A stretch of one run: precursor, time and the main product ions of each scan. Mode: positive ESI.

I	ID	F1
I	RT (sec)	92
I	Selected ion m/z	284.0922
ProductMz	Int. (%)
278.084	24
277.086	85
260.066	20
259.077	41
236.058	51
221.045	60
206.050	35
203.032	29
160.028	59
142.018	33
134.011	31
124.008	27
97.992	25
91.056	100

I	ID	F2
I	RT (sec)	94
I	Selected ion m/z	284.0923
ProductMz	Int. (%)
277.084	75
259.074	42
236.059	46
224.057	21
221.044	71
210.040	20
206.048	33
203.033	40
178.039	26
160.027	62
142.018	22
134.011	28
97.991	20
91.054	100

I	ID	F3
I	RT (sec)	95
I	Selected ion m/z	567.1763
ProductMz	Int. (%)
567.169	5
345.128	3
344.128	10
303.069	11
287.094	3
278.087	14
277.085	100
260.061	6
259.075	30
259.035	3
236.062	5
224.064	5
210.042	5
160.027	3

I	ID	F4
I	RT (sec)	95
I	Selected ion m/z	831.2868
ProductMz	Int. (%)
569.175	7
568.179	33
567.176	100
524.183	8
523.185	20
480.197	7
479.195	28
462.171	8
435.124	7
345.118	8
344.127	40
278.087	13
277.085	97
259.077	27

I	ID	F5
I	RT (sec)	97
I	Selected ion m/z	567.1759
ProductMz	Int. (%)
567.175	6
345.117	4
344.129	8
303.069	13
295.096	7
279.089	4
278.090	17
277.085	100
260.058	5
259.076	33
236.060	6
224.057	5
206.051	5
160.027	7

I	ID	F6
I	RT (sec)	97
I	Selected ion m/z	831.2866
ProductMz	Int. (%)
568.181	35
567.174	97
523.186	23
480.197	7
479.196	26
462.174	8
435.121	7
395.127	11
345.127	10
344.128	44
295.096	7
278.089	16
277.085	100
259.074	22

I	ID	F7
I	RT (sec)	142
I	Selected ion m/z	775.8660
ProductMz	Int. (%)
729.842	17
725.844	35
656.787	37
652.792	100
634.785	58
601.928	30
579.743	20
528.875	65
524.883	25
510.866	86
455.824	20
451.826	19
400.966	23
374.981	38

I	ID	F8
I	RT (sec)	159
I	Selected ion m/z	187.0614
ProductMz	Int. (%)
187.061	100
185.089	6
145.028	5
132.044	11
130.033	12
114.057	7
104.049	36
91.040	5

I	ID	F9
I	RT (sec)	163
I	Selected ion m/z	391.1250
ProductMz	Int. (%)
389.254	5
343.659	5
300.115	6
280.989	6
217.055	15
216.094	9
215.088	32
198.084	31
198.053	5
197.082	100
178.124	8
149.022	11
110.070	5
107.074	6

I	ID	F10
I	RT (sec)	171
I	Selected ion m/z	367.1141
ProductMz	Int. (%)
362.973	2
261.123	2
207.068	2
199.194	2
192.087	3
191.081	19
175.077	2
174.072	17
173.071	100
149.070	32
146.053	2
144.048	2
133.052	12
132.042	6

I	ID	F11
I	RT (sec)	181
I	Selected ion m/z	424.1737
ProductMz	Int. (%)
424.173	28
408.157	5
406.160	10
331.212	6
258.991	3
228.097	29
212.098	3
211.090	11
210.087	100
192.079	5
182.091	10
182.054	16
182.025	3
174.112	3

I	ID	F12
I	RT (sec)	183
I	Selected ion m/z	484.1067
ProductMz	Int. (%)
484.107	4
482.267	27
481.261	80
404.147	3
373.126	3
372.125	5
294.101	3
243.090	3
225.076	4
205.108	18
177.085	11
176.082	100
148.084	5
148.051	24

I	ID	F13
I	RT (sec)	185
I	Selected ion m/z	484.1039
ProductMz	Int. (%)
482.266	48
482.165	1
481.262	100
481.185	3
307.171	1
306.167	7
288.166	1
205.107	3
177.085	2
176.081	15
148.051	6
137.061	6
102.093	1

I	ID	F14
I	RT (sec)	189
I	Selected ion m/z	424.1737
ProductMz	Int. (%)
424.174	38
421.208	6
331.218	4
249.141	5
229.097	9
228.099	82
228.062	4
210.090	10
200.067	12
183.094	3
182.092	100
182.053	3
180.047	3
154.062	15

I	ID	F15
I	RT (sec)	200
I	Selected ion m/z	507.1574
ProductMz	Int. (%)
447.151	9
446.160	8
445.159	28
251.076	6
250.083	18
249.080	100
222.052	11
221.049	67
208.052	15
193.027	5
178.042	22
176.084	5
152.003	5
150.025	10

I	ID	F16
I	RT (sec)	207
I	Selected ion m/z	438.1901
ProductMz	Int. (%)
438.192	31
243.117	8
242.114	72
237.112	1
224.107	1
214.082	4
210.087	6
183.095	8
182.092	100
171.077	6
170.047	4
164.080	1
154.061	11
154.033	1

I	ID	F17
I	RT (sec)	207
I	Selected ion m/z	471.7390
ProductMz	Int. (%)
453.187	19
435.176	23
325.149	20
324.145	72
306.120	39
297.153	20
296.151	100
216.103	15
173.128	21
169.076	19
165.078	15
159.093	37
132.103	17
110.071	79

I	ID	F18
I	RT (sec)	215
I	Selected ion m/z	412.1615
ProductMz	Int. (%)
320.028	10
304.018	22
303.025	17
302.021	100
266.043	14
258.035	6
230.037	7
225.114	14
223.064	7
207.053	7
162.117	7
161.108	95
159.064	25
134.096	19

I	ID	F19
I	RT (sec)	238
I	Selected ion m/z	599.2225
ProductMz	Int. (%)
425.195	4
424.194	25
423.191	100
300.142	3
299.137	8
242.138	7
224.127	7
212.072	5
208.136	5
206.117	6
196.075	10
182.062	7
180.102	14
118.085	5

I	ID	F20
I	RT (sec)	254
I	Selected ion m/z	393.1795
ProductMz	Int. (%)
393.174	23
283.147	8
223.093	13
222.090	73
211.122	15
210.114	100
196.074	26
194.099	32
192.102	11
184.075	32
183.069	22
166.088	34
149.024	10
100.075	29

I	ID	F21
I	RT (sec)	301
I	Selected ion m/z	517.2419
ProductMz	Int. (%)
517.241	18
359.212	11
342.212	17
341.209	43
301.211	7
255.223	9
255.201	8
232.996	8
200.026	7
199.022	100
189.009	7
184.071	7
181.012	8
123.119	6

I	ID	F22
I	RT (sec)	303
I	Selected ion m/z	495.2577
ProductMz	Int. (%)
320.230	22
319.226	100
301.217	23
283.205	10
274.224	11
273.222	48
256.212	7
255.209	22
191.143	5
165.126	7
163.111	4
147.117	4
135.111	4
109.099	5

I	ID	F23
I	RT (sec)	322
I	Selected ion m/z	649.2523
ProductMz	Int. (%)
445.204	2
429.160	3
428.159	6
369.142	2
327.134	3
326.129	10
301.120	6
300.144	20
299.139	100
271.139	2
253.094	2
230.084	2
216.138	2
205.096	4

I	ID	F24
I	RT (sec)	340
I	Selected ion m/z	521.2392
ProductMz	Int. (%)
503.222	10
345.212	11
328.199	7
327.195	84
299.199	51
285.142	8
274.097	8
271.134	11
231.134	8
229.121	8
217.122	11
193.122	11
187.078	9
184.073	100

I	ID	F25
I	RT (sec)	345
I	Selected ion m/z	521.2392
ProductMz	Int. (%)
345.205	11
328.199	21
327.197	100
300.202	27
299.200	66
297.185	6
285.154	7
271.131	9
257.119	6
243.144	9
231.140	13
229.121	8
193.121	24
184.071	48

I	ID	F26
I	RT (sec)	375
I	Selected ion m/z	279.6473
ProductMz	Int. (%)
240.100	18
216.978	38
190.963	38
184.073	100
181.025	10
179.020	9
172.956	13
165.006	8
154.943	9
149.012	10
125.000	44
104.106	27
98.986	13
86.098	18

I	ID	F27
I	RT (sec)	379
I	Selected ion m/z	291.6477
ProductMz	Int. (%)
228.981	24
216.981	88
198.969	25
190.963	57
184.074	100
180.956	14
172.952	27
162.948	16
149.013	20
131.001	14
125.001	17
112.990	16
104.107	36
91.056	22

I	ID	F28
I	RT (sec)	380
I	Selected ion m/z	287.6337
ProductMz	Int. (%)
274.016	33
270.968	18
256.002	100
252.956	17
240.958	13
240.103	16
237.992	30
232.952	25
214.942	97
188.923	18
184.075	49
181.023	10
125.001	19
104.109	14

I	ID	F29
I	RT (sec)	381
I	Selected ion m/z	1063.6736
ProductMz	Int. (%)
1063.673	23
546.347	5
545.344	27
544.341	95
542.323	5
526.331	5
522.348	4
521.344	26
520.341	100
502.330	6
483.249	2
185.077	3
184.074	45
104.107	21

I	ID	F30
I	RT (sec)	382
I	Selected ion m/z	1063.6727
ProductMz	Int. (%)
1063.672	10
546.346	4
545.343	28
544.340	86
543.325	7
542.322	24
526.326	5
522.347	5
521.344	26
520.340	100
502.327	5
483.249	11
184.074	59
104.107	36

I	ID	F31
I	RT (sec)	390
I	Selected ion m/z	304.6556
ProductMz	Int. (%)
228.983	9
216.978	46
198.965	9
190.966	35
184.074	100
172.955	13
167.024	11
165.009	10
162.949	10
149.009	15
131.003	9
125.001	11
104.106	25
98.985	13

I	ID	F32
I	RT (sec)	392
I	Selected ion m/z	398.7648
ProductMz	Int. (%)
355.218	16
339.227	11
338.207	22
337.208	100
331.218	24
320.199	9
319.199	26
313.205	12
216.977	9
198.969	10
184.074	23
181.027	10
163.018	20
133.970	10

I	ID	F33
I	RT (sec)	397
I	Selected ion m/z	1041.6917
ProductMz	Int. (%)
546.360	10
545.349	4
544.340	15
523.356	7
522.356	41
520.334	4
519.326	4
518.329	7
496.344	13
485.270	5
459.250	5
185.077	5
184.074	100
104.108	9

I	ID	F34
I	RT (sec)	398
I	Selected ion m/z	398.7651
ProductMz	Int. (%)
357.230	6
355.222	11
339.221	13
338.210	15
337.205	100
337.167	7
335.189	6
331.215	10
319.198	15
313.209	6
295.198	5
216.980	11
184.077	13
163.017	14

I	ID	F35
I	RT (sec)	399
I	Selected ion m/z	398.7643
ProductMz	Int. (%)
357.232	7
339.222	22
338.214	14
337.206	100
331.215	19
319.199	14
313.211	8
295.190	7
216.981	12
198.967	9
184.072	19
181.026	9
163.016	17
125.002	15

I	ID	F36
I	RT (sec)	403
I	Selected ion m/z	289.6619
ProductMz	Int. (%)
274.021	24
256.004	100
252.957	16
240.104	21
237.995	27
232.953	21
214.941	93
196.930	16
188.925	35
184.074	53
181.023	25
125.002	18
104.109	16
86.097	14

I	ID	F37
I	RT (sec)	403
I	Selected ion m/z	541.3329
ProductMz	Int. (%)
504.347	13
504.283	4
486.272	5
485.267	100
475.216	9
340.296	4
339.292	25
339.224	6
240.102	6
216.980	5
184.075	10
146.983	18
104.108	46
86.098	4

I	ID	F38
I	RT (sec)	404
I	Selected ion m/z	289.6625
ProductMz	Int. (%)
274.021	19
270.970	26
256.005	86
252.957	18
240.100	21
237.994	17
232.954	22
214.942	100
196.930	16
188.926	19
184.075	44
181.027	15
125.000	16
104.108	15

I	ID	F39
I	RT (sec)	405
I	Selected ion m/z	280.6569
ProductMz	Int. (%)
228.976	15
216.980	76
198.969	17
190.964	67
185.074	12
184.074	100
172.951	14
162.944	12
154.943	11
149.017	23
136.932	18
131.003	20
124.998	29
104.109	44

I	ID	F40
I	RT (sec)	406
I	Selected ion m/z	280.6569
ProductMz	Int. (%)
228.982	20
216.979	59
198.967	29
190.964	71
184.075	100
180.961	19
172.956	17
162.948	19
154.940	18
149.023	83
136.932	17
125.000	24
112.992	12
104.107	21

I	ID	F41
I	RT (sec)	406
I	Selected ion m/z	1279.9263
ProductMz	Int. (%)
1279.941	5
780.576	3
760.592	7
759.583	7
758.578	20
544.337	3
523.361	9
522.365	30
520.350	2
505.354	2
504.331	2
185.080	5
184.075	100
104.108	10

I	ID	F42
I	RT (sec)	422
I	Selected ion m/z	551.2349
ProductMz	Int. (%)
551.234	89
533.222	11
510.183	9
509.180	47
508.181	100
478.329	10
421.204	11
420.197	14
417.133	10
416.136	25
407.120	11
337.202	12
184.074	32
104.109	18

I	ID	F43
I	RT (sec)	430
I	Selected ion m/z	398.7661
ProductMz	Int. (%)
355.222	14
339.220	20
338.214	21
337.208	100
331.216	10
321.210	5
319.193	23
313.204	12
216.982	14
198.971	7
184.074	12
181.022	5
163.017	28
125.000	14

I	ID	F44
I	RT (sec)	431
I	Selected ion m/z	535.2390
ProductMz	Int. (%)
535.240	100
532.399	1
495.247	2
478.323	2
449.183	1
338.213	2
337.207	2
262.257	2
184.075	11
163.017	1
153.133	1
98.100	1

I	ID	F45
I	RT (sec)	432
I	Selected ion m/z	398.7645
ProductMz	Int. (%)
357.234	7
355.220	11
339.223	16
338.210	23
337.207	100
331.218	16
320.196	8
319.197	26
313.208	9
216.979	12
184.076	19
181.029	9
163.018	22
125.000	17

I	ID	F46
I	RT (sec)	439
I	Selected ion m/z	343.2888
ProductMz	Int. (%)
341.269	6
265.275	11
264.270	54
249.223	5
214.212	5
185.079	6
184.074	100
125.001	25
124.910	5
109.104	8
86.101	14

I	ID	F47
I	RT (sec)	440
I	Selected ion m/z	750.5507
ProductMz	Int. (%)
502.338	4
390.287	4
388.296	9
387.293	12
364.261	4
361.274	18
299.063	21
279.270	5
269.224	3
203.179	6
186.079	3
185.079	14
184.074	100
119.085	5

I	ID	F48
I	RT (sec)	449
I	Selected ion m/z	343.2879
ProductMz	Int. (%)
341.270	2
265.271	4
264.272	47
256.266	4
185.074	10
184.074	100
176.121	2
125.002	22
107.087	3
98.984	2
97.105	3
95.072	2
87.096	2
86.093	4

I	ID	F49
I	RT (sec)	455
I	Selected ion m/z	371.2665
ProductMz	Int. (%)
313.302	5
312.299	34
311.295	100
264.270	13
261.161	4
216.979	24
215.033	3
190.958	6
184.078	12
180.955	4
167.037	4
162.947	5
139.031	3
125.025	16

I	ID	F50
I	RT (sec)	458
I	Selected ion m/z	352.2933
ProductMz	Int. (%)
265.272	9
264.270	56
256.266	2
236.238	3
185.076	3
184.074	100
125.001	21
104.107	2
98.985	4
96.080	1
86.098	7
82.066	2

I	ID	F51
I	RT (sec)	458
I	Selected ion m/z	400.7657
ProductMz	Int. (%)
338.206	7
337.208	37
331.216	11
319.196	11
313.205	6
274.009	8
264.273	12
256.003	7
237.995	7
214.941	7
184.074	100
163.016	11
125.000	14
86.099	11

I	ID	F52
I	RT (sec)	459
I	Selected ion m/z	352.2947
ProductMz	Int. (%)
266.272	1
265.273	9
264.270	54
256.261	2
237.243	1
236.239	1
186.080	1
185.076	7
184.074	100
125.000	14
98.985	3
93.073	1
86.098	3
82.066	1

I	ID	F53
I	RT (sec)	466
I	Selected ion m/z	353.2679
ProductMz	Int. (%)
353.271	7
332.215	3
331.216	5
314.212	2
265.273	16
264.268	55
256.266	3
237.241	3
236.238	5
185.076	3
184.074	100
149.015	3
124.999	16
98.985	4

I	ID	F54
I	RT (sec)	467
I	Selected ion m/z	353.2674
ProductMz	Int. (%)
353.268	7
331.217	4
314.213	3
313.198	3
266.276	3
265.273	10
264.269	47
256.264	3
236.234	5
185.076	7
184.074	100
125.001	16
98.986	3
82.068	3

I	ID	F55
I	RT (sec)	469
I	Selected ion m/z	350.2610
ProductMz	Int. (%)
265.273	8
264.270	46
256.264	3
236.240	6
185.078	4
184.074	100
143.012	1
125.001	14
109.101	1
104.109	2
98.984	2
86.097	3
82.067	1

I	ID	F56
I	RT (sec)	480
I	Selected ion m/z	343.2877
ProductMz	Int. (%)
266.276	3
265.267	11
264.269	55
256.263	6
237.239	3
236.239	10
185.080	4
184.074	100
125.999	3
125.001	12
98.987	5
95.089	2
86.093	3
82.068	6

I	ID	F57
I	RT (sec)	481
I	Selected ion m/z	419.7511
ProductMz	Int. (%)
227.049	13
201.003	13
189.006	28
184.075	100
181.024	24
176.988	14
174.991	12
169.013	12
167.023	12
167.001	12
164.018	12
163.018	63
142.977	17
125.001	25

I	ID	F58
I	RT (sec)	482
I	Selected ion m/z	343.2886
ProductMz	Int. (%)
265.272	8
264.269	47
256.273	2
236.239	7
185.076	8
184.075	100
184.041	3
166.062	2
163.032	2
126.008	2
125.001	17
107.091	2
86.095	3
86.067	3

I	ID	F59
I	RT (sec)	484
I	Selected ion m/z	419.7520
ProductMz	Int. (%)
223.027	17
203.022	15
191.005	21
189.011	22
184.073	100
181.018	14
170.997	16
166.997	14
163.015	74
157.015	14
155.001	16
140.983	29
130.998	20
125.002	24

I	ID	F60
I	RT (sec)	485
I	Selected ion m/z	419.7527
ProductMz	Int. (%)
211.023	28
201.012	19
189.005	22
185.012	22
184.074	100
167.000	18
163.015	53
159.001	17
157.018	27
155.003	19
142.980	19
140.986	27
125.002	36
86.100	22

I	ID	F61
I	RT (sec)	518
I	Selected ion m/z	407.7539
ProductMz	Int. (%)
264.266	13
262.256	25
227.039	8
203.021	12
189.005	16
185.076	8
185.009	9
184.075	100
181.028	9
174.992	11
163.017	13
125.001	12
98.984	10
86.097	8

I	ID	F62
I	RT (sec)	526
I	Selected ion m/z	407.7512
ProductMz	Int. (%)
335.165	8
262.254	10
201.007	8
199.023	8
191.003	13
189.007	19
184.074	100
181.029	10
174.991	15
170.999	14
163.017	30
157.022	8
125.000	19
102.095	8

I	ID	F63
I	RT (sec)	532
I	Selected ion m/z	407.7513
ProductMz	Int. (%)
264.270	7
262.257	11
203.021	11
199.027	9
189.006	19
185.076	9
185.015	8
184.074	100
174.991	11
163.015	22
161.010	8
140.985	11
125.000	25
86.099	9

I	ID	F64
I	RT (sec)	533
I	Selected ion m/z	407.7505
ProductMz	Int. (%)
334.165	12
262.256	24
189.005	24
185.078	11
184.073	100
183.031	9
181.025	11
176.989	12
174.990	14
163.017	18
140.982	15
130.999	9
125.001	13
86.097	13

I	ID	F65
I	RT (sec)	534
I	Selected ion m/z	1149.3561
ProductMz	Int. (%)
782.559	5
781.556	13
780.557	28
760.574	3
759.579	8
758.571	13
722.491	2
721.483	7
598.490	3
597.486	7
575.508	3
185.077	5
184.074	100
146.983	6

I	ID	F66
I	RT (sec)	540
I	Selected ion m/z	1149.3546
ProductMz	Int. (%)
782.564	8
781.558	15
780.552	30
760.585	6
759.577	7
758.570	20
722.483	5
721.477	10
598.488	3
597.488	7
575.506	3
185.077	5
184.074	100
146.982	6

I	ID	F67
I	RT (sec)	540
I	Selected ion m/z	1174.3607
ProductMz	Int. (%)
833.588	5
832.596	5
831.577	3
808.595	5
782.563	7
781.563	11
780.559	19
759.580	7
758.581	15
721.484	9
597.486	5
185.081	6
184.075	100
146.982	8

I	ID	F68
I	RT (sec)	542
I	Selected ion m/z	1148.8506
ProductMz	Int. (%)
782.560	8
781.557	14
780.554	22
760.575	3
759.576	9
758.573	14
723.488	3
722.490	3
721.476	10
597.487	5
575.506	2
185.078	6
184.074	100
146.982	6

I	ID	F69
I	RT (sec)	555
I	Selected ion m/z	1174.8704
ProductMz	Int. (%)
833.596	3
832.590	7
811.621	3
810.615	4
782.566	4
781.550	11
780.555	18
759.580	8
758.573	12
721.485	5
597.482	5
185.077	7
184.074	100
146.984	8

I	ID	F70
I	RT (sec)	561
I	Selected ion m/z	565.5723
ProductMz	Int. (%)
565.572	4
327.337	21
311.317	26
310.311	89
310.262	4
309.325	18
309.285	5
300.309	5
299.307	27
283.284	22
283.252	5
282.279	100
282.235	9
281.293	16

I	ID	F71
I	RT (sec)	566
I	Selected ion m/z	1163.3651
ProductMz	Int. (%)
808.574	6
806.567	4
786.614	6
782.567	6
781.558	11
780.554	18
760.582	4
759.575	6
758.571	15
721.477	10
597.491	5
185.077	8
184.073	100
146.983	7

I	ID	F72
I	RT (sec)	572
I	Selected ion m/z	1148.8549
ProductMz	Int. (%)
782.565	8
781.555	12
780.554	27
760.583	5
759.580	10
758.577	20
723.491	3
722.488	4
721.484	10
598.491	3
597.489	9
185.077	8
184.074	100
146.982	8

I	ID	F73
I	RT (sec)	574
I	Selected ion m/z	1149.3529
ProductMz	Int. (%)
782.567	10
781.554	16
780.554	24
761.579	3
760.588	5
759.571	9
758.572	19
722.480	4
721.479	11
597.490	8
575.503	3
185.076	7
184.074	100
146.982	5

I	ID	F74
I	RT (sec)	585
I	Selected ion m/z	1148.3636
ProductMz	Int. (%)
782.561	6
781.554	9
780.554	26
760.582	7
759.575	5
758.574	21
724.503	2
723.488	3
722.492	5
721.480	8
597.490	8
185.076	7
184.074	100
146.984	8

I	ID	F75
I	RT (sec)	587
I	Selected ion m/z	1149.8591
ProductMz	Int. (%)
783.565	3
782.561	7
781.554	9
780.553	27
760.577	5
759.575	5
758.573	15
723.493	3
722.483	4
721.479	11
597.490	6
185.077	6
184.074	100
146.982	8

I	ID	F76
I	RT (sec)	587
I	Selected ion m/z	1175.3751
ProductMz	Int. (%)
833.584	4
832.590	4
782.567	5
781.554	8
780.548	23
760.585	4
759.569	5
758.578	10
721.479	5
649.520	4
597.488	7
185.078	4
184.074	100
146.982	14

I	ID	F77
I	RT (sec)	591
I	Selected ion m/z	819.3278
ProductMz	Int. (%)
819.333	12
759.545	2
758.502	2
757.511	1
649.513	2
634.543	1
195.054	1
191.074	2
185.077	8
184.074	100
165.063	1
147.048	4
146.979	2
133.084	2

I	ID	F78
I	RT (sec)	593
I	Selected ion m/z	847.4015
ProductMz	Int. (%)
847.407	16
597.465	8
299.067	7
277.145	6
233.137	7
225.041	8
195.050	11
191.082	6
189.094	13
185.074	18
184.073	100
165.053	7
147.049	26
146.985	14

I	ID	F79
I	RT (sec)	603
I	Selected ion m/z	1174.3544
ProductMz	Int. (%)
810.596	6
782.559	6
781.557	9
780.549	13
759.572	5
758.572	9
722.497	5
721.471	6
649.513	5
598.496	6
597.493	8
185.076	10
184.073	100
146.981	8

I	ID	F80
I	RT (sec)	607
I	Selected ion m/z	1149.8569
ProductMz	Int. (%)
783.577	4
782.576	6
781.559	6
780.549	18
760.590	6
760.543	3
759.576	8
758.570	22
721.476	11
597.487	8
299.060	3
185.076	6
184.075	100
146.983	11

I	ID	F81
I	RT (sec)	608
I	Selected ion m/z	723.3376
ProductMz	Int. (%)
720.584	6
579.523	7
542.484	7
437.236	5
361.280	16
279.268	6
203.179	5
185.075	17
184.074	100
177.116	7
165.096	6
155.015	8
144.081	5
133.086	10

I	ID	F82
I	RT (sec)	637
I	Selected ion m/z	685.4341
ProductMz	Int. (%)
685.438	100

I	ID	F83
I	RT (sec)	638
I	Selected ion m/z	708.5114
ProductMz	Int. (%)
665.453	7
664.453	17
663.450	45
609.393	7
608.396	32
607.391	68
553.328	9
552.333	28
551.328	100
497.278	7
496.272	25
495.265	86
439.204	20
184.073	5

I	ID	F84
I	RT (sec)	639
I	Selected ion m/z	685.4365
ProductMz	Int. (%)
685.437	100
553.346	1

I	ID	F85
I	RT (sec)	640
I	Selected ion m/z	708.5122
ProductMz	Int. (%)
664.458	25
663.455	54
609.402	5
608.398	35
607.393	81
553.337	8
552.333	33
551.330	100
497.274	8
496.270	28
495.267	95
439.205	24
383.136	4
184.073	6

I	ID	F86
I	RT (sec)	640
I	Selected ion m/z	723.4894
ProductMz	Int. (%)
686.438	23
685.435	100
685.343	6
664.457	5
663.463	14
609.390	4
608.390	8
607.393	30
552.334	14
551.326	44
496.265	12
495.267	43
439.208	7
184.071	6

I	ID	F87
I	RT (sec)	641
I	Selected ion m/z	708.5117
ProductMz	Int. (%)
665.452	5
664.452	22
663.453	33
609.406	6
608.391	35
607.391	65
553.337	5
552.333	35
551.328	89
497.283	4
496.276	23
496.228	5
495.266	100
439.202	18

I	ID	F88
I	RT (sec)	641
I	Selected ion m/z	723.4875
ProductMz	Int. (%)
686.438	22
685.438	100
685.356	5
664.460	5
663.454	14
608.396	9
607.394	23
552.333	12
551.329	32
497.286	4
496.270	13
495.267	42
440.210	4
439.205	10

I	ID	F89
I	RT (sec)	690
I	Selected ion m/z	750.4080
ProductMz	Int. (%)
750.418	6
712.383	17
711.378	43
710.383	39
709.383	100
704.450	4
184.068	9

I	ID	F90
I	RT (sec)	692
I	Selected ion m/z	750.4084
ProductMz	Int. (%)
713.381	3
712.378	13
711.382	67
711.257	4
710.386	45
710.227	2
709.381	100
695.357	3
694.338	3
693.357	6
653.319	2
184.078	7
167.050	2

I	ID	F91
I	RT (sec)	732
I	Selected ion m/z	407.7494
ProductMz	Int. (%)
335.166	25
203.022	23
199.027	18
191.001	26
189.005	58
185.010	27
184.073	100
181.026	20
174.990	39
163.015	96
157.015	19
140.985	21
124.999	46
86.097	20

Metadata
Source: Homo sapiens
MS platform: maXis
Material: plasma
Dataset: S aureus infection biomarkers
